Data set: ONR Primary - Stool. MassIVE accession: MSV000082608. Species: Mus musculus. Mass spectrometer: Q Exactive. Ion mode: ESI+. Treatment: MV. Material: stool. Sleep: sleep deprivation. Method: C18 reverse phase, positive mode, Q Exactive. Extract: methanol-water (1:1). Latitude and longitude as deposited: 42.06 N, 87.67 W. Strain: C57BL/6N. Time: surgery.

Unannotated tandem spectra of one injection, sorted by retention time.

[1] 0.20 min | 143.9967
(84.960,100),
(97.008,10),
(102.970,20),
(120.023,29),
(120.980,7),
(121.966,4),
(122.019,52)

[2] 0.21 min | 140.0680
(56.965,2),
(57.935,8),
(67.935,5),
(74.097,66),
(80.945,16),
(82.014,22),
(98.955,6),
(98.961,3),
(100.024,100),
(114.089,7),
(116.966,64),
(116.972,26),
(117.970,3),
(117.990,2),
(118.035,31),
(123.040,2),
(140.068,93)

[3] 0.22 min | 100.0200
(58.933,4),
(58.954,2),
(58.998,72),
(59.941,8),
(59.999,4),
(77.008,58),
(78.009,3),
(82.014,100),
(83.014,5),
(95.019,11)

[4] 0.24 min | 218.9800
(84.081,2),
(84.960,4),
(116.988,1),
(129.003,2),
(130.086,1),
(134.999,3),
(144.983,1),
(147.014,3),
(153.010,1),
(159.014,1),
(162.994,3),
(172.978,3),
(182.962,1),
(190.988,18),
(191.990,2),
(200.973,16),
(201.974,2),
(218.984,100)

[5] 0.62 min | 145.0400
(62.929,3),
(84.960,23),
(97.007,8),
(98.097,4),
(102.970,4),
(104.008,2),
(113.029,3),
(116.049,7),
(121.966,14),
(122.019,100)

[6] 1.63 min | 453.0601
(137.958,2),
(162.056,4),
(219.754,3),
(220.030,4),
(238.038,18),
(246.008,5),
(254.031,3),
(256.049,10),
(264.018,89),
(282.028,100),
(287.034,3),
(453.060,32)

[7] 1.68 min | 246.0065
(56.965,2),
(69.070,2),
(79.045,2),
(85.028,2),
(86.096,100),
(87.100,5),
(132.102,3),
(192.033,3),
(206.012,9),
(210.044,7),
(220.028,18),
(236.024,13),
(238.039,36)

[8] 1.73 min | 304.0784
(69.909,6),
(86.096,8),
(134.127,6),
(203.972,7),
(226.750,7),
(264.018,39),
(282.029,43),
(304.079,100)

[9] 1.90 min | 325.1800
(58.929,6),
(85.943,6),
(101.060,12),
(162.822,6),
(183.148,7),
(207.113,37),
(280.165,36),
(325.176,100)

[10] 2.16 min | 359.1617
(70.029,6),
(70.065,14),
(84.081,12),
(86.097,13),
(129.103,9),
(138.952,6),
(336.690,8),
(359.162,100)

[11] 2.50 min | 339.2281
(55.055,5),
(70.066,6),
(80.050,12),
(84.081,45),
(86.096,5),
(110.071,3),
(130.086,6),
(146.097,4),
(192.138,6),
(210.149,13),
(220.135,4),
(239.149,4),
(258.186,13),
(275.212,15),
(276.195,96),
(321.217,17),
(322.737,4),
(339.230,100)

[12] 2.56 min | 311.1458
(70.065,5),
(73.087,3),
(74.896,3),
(84.081,7),
(87.044,4),
(152.070,5),
(153.197,3),
(161.095,4),
(175.096,4),
(180.065,4),
(194.118,5),
(248.165,4),
(282.903,4),
(293.135,4),
(311.147,100)
